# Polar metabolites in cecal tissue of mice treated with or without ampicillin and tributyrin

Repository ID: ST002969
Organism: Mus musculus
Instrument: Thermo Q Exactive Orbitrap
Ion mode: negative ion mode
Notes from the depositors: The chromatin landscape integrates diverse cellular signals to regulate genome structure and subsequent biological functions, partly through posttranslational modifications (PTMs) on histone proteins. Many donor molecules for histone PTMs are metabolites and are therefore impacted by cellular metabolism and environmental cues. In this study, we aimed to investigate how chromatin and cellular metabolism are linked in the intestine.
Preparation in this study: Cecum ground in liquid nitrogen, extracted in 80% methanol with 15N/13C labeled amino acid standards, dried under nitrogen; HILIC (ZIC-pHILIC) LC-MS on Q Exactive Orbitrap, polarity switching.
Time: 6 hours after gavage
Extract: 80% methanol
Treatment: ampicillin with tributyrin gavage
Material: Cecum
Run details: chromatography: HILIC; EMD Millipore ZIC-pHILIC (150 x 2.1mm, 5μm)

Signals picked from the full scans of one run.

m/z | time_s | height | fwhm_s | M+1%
135.031 | 643 | 7.1e4 | 17 | -
172.062 | 645 | 1.0e5 | 31 | -
325.042 | 645 | 6.5e4 | 13 | -
61.008 | 645 | 6.1e4 | 27 | -
565.215 | 645 | 2.1e5 | 21 | 29
607.132 | 645 | 1.8e5 | 23 | 32
60.977 | 647 | 5.9e4 | 21 | -
585.057 | 647 | 1.1e5 | 17 | 28
301.057 | 649 | 6.4e4 | 17 | -
135.971 | 649 | 6.0e4 | 36 | -
128.072 | 649 | 5.9e4 | 15 | -
103.999 | 651 | 9.0e4 | 84 | -
161.009 | 651 | 6.1e4 | 19 | -
471.204 | 651 | 8.5e4 | 27 | 23
226.996 | 655 | 6.3e4 | 31 | -
535.110 | 655 | 1.4e5 | 13 | 23
111.009 | 657 | 3.1e5 | 17 | -
274.112 | 657 | 2.9e5 | 19 | -
229.083 | 657 | 2.5e5 | 15 | 9
72.993 | 657 | 2.0e5 | 8 | -
278.119 | 657 | 5.9e4 | 21 | -
553.194 | 657 | 1.1e5 | 15 | 33
162.023 | 659 | 9.2e4 | 19 | -
153.998 | 659 | 7.5e4 | 29 | -
311.115 | 660 | 4.6e5 | 10 | 13
328.045 | 660 | 2.8e5 | 21 | -
146.046 | 660 | 2.6e5 | 19 | -
142.999 | 660 | 2.1e5 | 17 | -
146.082 | 662 | 1.9e5 | 36 | -
310.119 | 662 | 1.2e5 | 10 | -
309.100 | 662 | 9.7e4 | 11 | -
121.052 | 662 | 9.1e4 | 21 | -
148.052 | 662 | 8.6e4 | 15 | -
91.030 | 662 | 6.8e4 | 21 | -
157.052 | 662 | 6.5e4 | 15 | -
473.109 | 663 | 6.1e4 | 23 | -
197.067 | 664 | 4.7e5 | 15 | -
178.072 | 664 | 9.7e4 | 11 | -
120.070 | 666 | 5.5e5 | 11 | -
263.161 | 666 | 2.3e5 | 10 | -
266.124 | 666 | 2.2e5 | 8 | -
288.072 | 666 | 1.5e5 | 10 | -
195.051 | 666 | 1.3e5 | 29 | -
141.067 | 666 | 1.2e5 | 15 | -
220.083 | 666 | 1.2e5 | 21 | -
266.088 | 666 | 7.2e4 | 19 | -
265.177 | 666 | 5.8e4 | 8 | -
201.124 | 668 | 2.6e5 | 15 | 10
308.135 | 668 | 1.3e5 | 10 | -
74.025 | 668 | 1.2e5 | 19 | -
66.010 | 668 | 9.1e4 | 6 | -
65.998 | 668 | 8.1e4 | 10 | -
190.036 | 670 | 4.6e5 | 31 | 7
149.045 | 670 | 3.7e5 | 19 | 7
169.098 | 670 | 2.5e5 | 17 | -
263.097 | 670 | 2.5e5 | 10 | 15
281.108 | 670 | 2.4e5 | 10 | -
134.028 | 670 | 6.7e4 | 15 | -
135.030 | 672 | 9.0e4 | 31 | -
353.126 | 672 | 8.7e4 | 11 | -
175.061 | 672 | 7.4e4 | 25 | -
204.088 | 674 | 1.1e5 | 19 | -
159.030 | 674 | 1.1e5 | 23 | -
122.025 | 674 | 9.4e4 | 69 | -
129.007 | 674 | 8.5e4 | 19 | -
112.988 | 676 | 2.4e5 | 56 | -
170.021 | 676 | 2.0e5 | 38 | -
163.025 | 676 | 1.9e5 | 17 | -
114.936 | 676 | 1.0e5 | 42 | -
85.004 | 676 | 8.2e4 | 19 | -
349.100 | 676 | 6.5e4 | 10 | -
226.083 | 676 | 5.9e4 | 17 | -
111.009 | 678 | 3.5e5 | 11 | -
209.030 | 678 | 1.7e5 | 23 | -
247.094 | 678 | 1.4e5 | 15 | -
196.029 | 678 | 1.1e5 | 17 | -
395.136 | 678 | 9.3e4 | 13 | -
184.073 | 678 | 7.0e4 | 15 | -
791.387 | 678 | 1.5e5 | 21 | 50
265.119 | 680 | 1.2e5 | 27 | -
310.097 | 680 | 1.1e5 | 15 | -
320.037 | 680 | 8.5e4 | 13 | -
225.008 | 680 | 8.5e4 | 17 | -
243.124 | 680 | 5.9e4 | 19 | -
393.085 | 680 | 5.8e4 | 13 | -
455.086 | 680 | 1.6e5 | 21 | -
565.177 | 680 | 1.0e5 | 10 | 21
459.222 | 680 | 7.1e4 | 15 | 21
577.120 | 680 | 7.0e4 | 19 | 33
140.986 | 681 | 1.9e5 | 17 | -
349.003 | 681 | 1.6e5 | 10 | 17
254.015 | 681 | 1.5e5 | 15 | 26
226.996 | 681 | 1.5e5 | 13 | -
220.018 | 681 | 8.4e4 | 150 | -
299.098 | 681 | 6.9e4 | 17 | -
116.929 | 681 | 6.2e4 | 15 | -
253.093 | 681 | 6.1e4 | 21 | -
196.073 | 683 | 2.2e5 | 17 | 11
133.051 | 683 | 5.7e4 | 50 | -
535.110 | 684 | 1.1e5 | 19 | 28
